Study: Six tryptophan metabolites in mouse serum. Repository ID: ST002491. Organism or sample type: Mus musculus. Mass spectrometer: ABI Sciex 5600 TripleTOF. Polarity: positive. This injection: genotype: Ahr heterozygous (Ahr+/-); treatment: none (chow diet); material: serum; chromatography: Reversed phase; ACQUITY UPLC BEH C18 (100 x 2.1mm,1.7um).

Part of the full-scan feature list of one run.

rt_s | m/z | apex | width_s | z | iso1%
544 | 526.5110 | 2.3e3 | 26 | - | -
544 | 578.3262 | 1.6e3 | 18 | - | -
544 | 572.2130 | 1.1e3 | 16 | - | -
544 | 479.7389 | 6.8e2 | 23 | - | -
547 | 555.2555 | 2.0e3 | 18 | - | -
547 | 502.2563 | 1.8e3 | 21 | - | -
547 | 488.6399 | 1.8e3 | 21 | - | -
547 | 461.2498 | 1.6e3 | 16 | - | -
547 | 551.1995 | 1.4e3 | 16 | - | -
547 | 308.1258 | 7.7e2 | 16 | - | -
547 | 387.8418 | 5.0e2 | 31 | - | -
547 | 126.0197 | 4.1e2 | 13 | - | -
547 | 390.4175 | 2.2e2 | 31 | - | -
547 | 385.4544 | 1.4e2 | 21 | - | -
549 | 524.7439 | 1.5e3 | 36 | - | -
549 | 384.5238 | 1.4e3 | 21 | - | -
549 | 209.1153 | 9.7e2 | 39 | - | -
549 | 373.2672 | 8.5e2 | 18 | - | -
549 | 384.2461 | 5.7e2 | 36 | - | -
549 | 388.9394 | 5.0e2 | 31 | - | -
549 | 390.0070 | 2.9e2 | 31 | - | -
552 | 803.4059 | 2.4e3 | 34 | - | -
552 | 581.3467 | 2.2e3 | 21 | - | -
552 | 547.8506 | 1.5e3 | 16 | - | -
552 | 307.1267 | 1.3e3 | 36 | - | -
552 | 286.6097 | 4.9e2 | 21 | - | -
554 | 296.6149 | 1.8e3 | 26 | - | -
554 | 525.2508 | 1.6e3 | 23 | - | -
554 | 451.2669 | 1.5e3 | 18 | - | -
554 | 545.2561 | 1.4e3 | 23 | - | -
554 | 545.0087 | 1.3e3 | 28 | - | -
554 | 277.6247 | 6.5e2 | 21 | - | -
554 | 241.1440 | 3.7e2 | 26 | - | -
557 | 543.7510 | 2.3e3 | 23 | - | -
557 | 476.2458 | 2.0e3 | 10 | - | -
557 | 466.2646 | 1.9e3 | 28 | - | -
557 | 468.5068 | 1.8e3 | 31 | - | -
557 | 515.7365 | 1.6e3 | 34 | - | -
557 | 388.1844 | 7.3e2 | 18 | - | -
560 | 520.3141 | 2.0e3 | 16 | - | -
560 | 803.8946 | 2.0e3 | 16 | - | -
560 | 297.1190 | 1.4e3 | 13 | - | -
560 | 499.3341 | 8.8e2 | 16 | - | -
560 | 306.1217 | 7.7e2 | 23 | - | -
562 | 802.9079 | 2.4e3 | 31 | - | -
562 | 811.3873 | 1.7e3 | 41 | - | -
562 | 574.3167 | 1.7e3 | 28 | 1 | 60
565 | 785.4261 | 2.4e3 | 26 | - | -
565 | 794.9132 | 2.1e3 | 16 | - | -
565 | 503.7503 | 1.2e3 | 21 | - | -
565 | 505.7778 | 3.9e2 | 23 | - | -
567 | 790.4020 | 2.2e3 | 21 | - | -
567 | 791.4028 | 2.2e3 | 31 | - | -
567 | 353.2496 | 1.8e3 | 23 | - | -
567 | 809.8757 | 1.8e3 | 18 | 2 | 105
567 | 544.2422 | 1.7e3 | 21 | - | -
567 | 494.6958 | 1.6e3 | 16 | - | -
567 | 669.4023 | 9.9e2 | 16 | - | -
570 | 519.2953 | 2.4e3 | 18 | - | -
570 | 584.0659 | 1.7e3 | 21 | - | -
570 | 524.2349 | 1.1e3 | 13 | - | -
570 | 266.0914 | 1.1e3 | 8 | - | -
570 | 276.6161 | 9.7e2 | 26 | - | -
570 | 508.2637 | 7.0e2 | 41 | - | -
570 | 574.3047 | 3.6e2 | 18 | - | -
572 | 804.3990 | 2.0e3 | 21 | - | -
572 | 531.7312 | 1.6e3 | 18 | - | -
572 | 335.2362 | 1.5e3 | 21 | - | -
572 | 526.2659 | 1.2e3 | 18 | - | -
572 | 534.5645 | 1.2e3 | 16 | - | -
572 | 275.5982 | 1.2e3 | 26 | - | -
572 | 563.8316 | 1.2e3 | 13 | - | -
572 | 631.3527 | 1.1e3 | 13 | - | -
575 | 609.2237 | 1.9e3 | 21 | - | -
575 | 567.1947 | 1.7e3 | 44 | - | -
575 | 611.2283 | 1.7e3 | 34 | - | -
575 | 819.8650 | 1.5e3 | 13 | - | -
575 | 525.2649 | 1.3e3 | 8 | - | -
575 | 275.0958 | 1.2e3 | 16 | - | -
575 | 554.2794 | 9.1e2 | 39 | - | -
575 | 544.7485 | 8.1e2 | 21 | - | -
578 | 544.2536 | 1.9e3 | 16 | - | -
578 | 511.2687 | 1.3e3 | 31 | - | -
578 | 513.2720 | 1.2e3 | 10 | - | -
578 | 405.2677 | 1.2e3 | 28 | - | -
578 | 295.6072 | 1.1e3 | 16 | - | -
578 | 811.3732 | 1.0e3 | 23 | - | -
580 | 796.4199 | 1.7e3 | 13 | - | -
580 | 797.4212 | 1.4e3 | 13 | - | -
580 | 675.3472 | 9.4e2 | 18 | - | -
580 | 812.3640 | 8.4e2 | 18 | - | -
580 | 118.0854 | 5.2e2 | 49 | - | -
583 | 553.2348 | 2.0e3 | 21 | - | -
583 | 570.2072 | 1.5e3 | 18 | - | -
583 | 802.3998 | 1.4e3 | 13 | 2 | 112
583 | 534.7653 | 1.4e3 | 23 | - | -
583 | 523.7351 | 1.4e3 | 31 | - | -
583 | 513.2877 | 9.6e2 | 18 | - | -
583 | 806.3921 | 8.2e2 | 31 | - | -
583 | 816.3885 | 4.5e2 | 13 | - | -
583 | 610.2288 | 3.8e2 | 26 | - | -
585 | 797.3877 | 1.6e3 | 21 | - | -
585 | 791.3940 | 1.6e3 | 26 | - | -
585 | 284.1015 | 1.0e3 | 34 | - | -
585 | 789.8944 | 1.0e3 | 21 | - | -
585 | 813.3758 | 9.4e2 | 18 | - | -
585 | 547.2644 | 9.0e2 | 10 | - | -
585 | 296.6144 | 8.5e2 | 21 | - | -
585 | 411.2461 | 5.0e2 | 10 | - | -
585 | 122.0962 | 2.9e2 | 23 | - | -
588 | 305.1962 | 1.6e3 | 10 | - | -
588 | 671.3323 | 1.5e3 | 13 | - | -
588 | 998.5877 | 1.5e3 | 13 | - | -
588 | 531.7375 | 1.2e3 | 23 | - | -
588 | 568.1982 | 1.2e3 | 23 | - | -
588 | 633.3605 | 1.0e3 | 10 | - | -
588 | 595.3267 | 9.4e2 | 8 | - | -
588 | 557.3224 | 7.9e2 | 16 | - | -
588 | 830.3650 | 3.5e2 | 21 | - | -
588 | 553.2630 | 2.8e2 | 23 | - | -
591 | 886.5476 | 1.5e3 | 18 | - | -
591 | 996.5709 | 1.4e3 | 21 | 1 | 46
591 | 591.3151 | 1.3e3 | 23 | - | -
591 | 467.2798 | 1.2e3 | 16 | - | -
591 | 581.3193 | 6.6e2 | 31 | - | -
593 | 518.2531 | 2.2e3 | 8 | 1 | 39
593 | 441.2097 | 1.7e3 | 8 | - | -
593 | 884.5319 | 1.6e3 | 16 | 1 | 63
593 | 544.2616 | 1.2e3 | 16 | - | -
593 | 790.3849 | 1.1e3 | 16 | - | -
593 | 306.1210 | 5.9e2 | 34 | - | -
593 | 504.2766 | 5.8e2 | 10 | - | -
593 | 269.1353 | 4.8e2 | 21 | - | -
593 | 307.1226 | 3.9e2 | 26 | - | -
593 | 287.6137 | 2.7e2 | 16 | - | -
596 | 389.2684 | 1.9e3 | 18 | - | -
596 | 413.1774 | 1.8e3 | 23 | - | -
596 | 547.2900 | 1.8e3 | 16 | 1 | 30
596 | 229.1425 | 1.5e3 | 21 | - | -
596 | 412.2853 | 1.2e3 | 18 | - | -
596 | 572.2085 | 5.9e2 | 13 | - | -
596 | 525.2526 | 5.7e2 | 18 | - | -
596 | 372.2623 | 5.4e2 | 13 | - | -
596 | 436.2569 | 5.0e2 | 23 | - | -
596 | 993.5525 | 4.9e2 | 13 | - | -
596 | 774.9116 | 4.5e2 | 13 | - | -
596 | 162.0756 | 2.2e2 | 41 | - | -
598 | 185.1160 | 1.1e3 | 16 | - | -
598 | 516.7560 | 8.0e2 | 21 | - | -
598 | 570.2142 | 7.0e2 | 18 | - | -
598 | 541.2830 | 5.9e2 | 21 | - | -
598 | 639.3913 | 5.6e2 | 16 | - | -
598 | 535.2940 | 3.7e2 | 23 | - | -
601 | 560.2580 | 1.7e3 | 23 | - | -
601 | 337.2528 | 1.4e3 | 8 | - | -
601 | 569.2728 | 1.0e3 | 13 | - | -
604 | 474.3295 | 2.2e3 | 8 | - | -
604 | 455.3144 | 2.1e3 | 13 | - | -
604 | 441.2080 | 1.0e3 | 13 | - | -
604 | 553.2268 | 7.3e2 | 16 | - | -
604 | 551.2024 | 3.8e2 | 21 | - | -
604 | 687.3359 | 3.7e2 | 16 | - | -
604 | 307.1515 | 2.5e2 | 18 | - | -
606 | 502.3109 | 8.3e2 | 18 | - | -
606 | 632.3467 | 6.0e2 | 13 | - | -
609 | 977.5729 | 1.2e3 | 10 | - | -
609 | 393.2250 | 1.1e3 | 8 | - | -
609 | 481.3300 | 6.1e2 | 13 | - | -
609 | 502.2813 | 5.6e2 | 21 | - | -
609 | 335.2304 | 4.5e2 | 21 | - | -
609 | 647.3420 | 4.2e2 | 26 | - | -
611 | 211.1325 | 2.0e3 | 10 | - | -
611 | 233.1148 | 1.7e3 | 10 | - | -
614 | 424.2779 | 1.8e3 | 13 | - | -
614 | 383.2042 | 1.5e3 | 16 | - | -
614 | 444.3100 | 1.1e3 | 21 | - | -
614 | 532.3126 | 7.6e2 | 16 | - | -
614 | 158.9612 | 5.5e2 | 31 | - | -
614 | 555.2916 | 3.3e2 | 10 | - | -
614 | 375.2150 | 2.4e2 | 10 | - | -
617 | 427.1947 | 5.9e2 | 16 | - | -
617 | 341.1567 | 3.9e2 | 13 | - | -
619 | 972.4771 | 2.0e3 | 8 | - | -
619 | 972.0311 | 1.9e3 | 8 | - | -
619 | 971.9176 | 1.2e3 | 8 | 3 | 226
619 | 447.2705 | 9.4e2 | 10 | - | -
622 | 528.2984 | 1.2e3 | 10 | - | -
622 | 546.3090 | 9.1e2 | 13 | - | -
622 | 492.2753 | 7.6e2 | 13 | - | -
622 | 525.2873 | 4.9e2 | 16 | - | -
622 | 267.0976 | 4.7e2 | 18 | - | -
622 | 255.1586 | 3.4e2 | 16 | - | -
624 | 560.2605 | 1.6e3 | 13 | 1 | 41
624 | 405.2626 | 1.1e3 | 8 | - | -
624 | 280.1120 | 7.7e2 | 13 | - | -
627 | 470.5378 | 1.6e3 | 10 | - | -
627 | 559.3392 | 9.3e2 | 23 | - | -
627 | 970.5802 | 9.1e2 | 16 | - | -
627 | 555.2487 | 8.8e2 | 10 | - | -
629 | 528.6571 | 1.7e3 | 10 | - | -
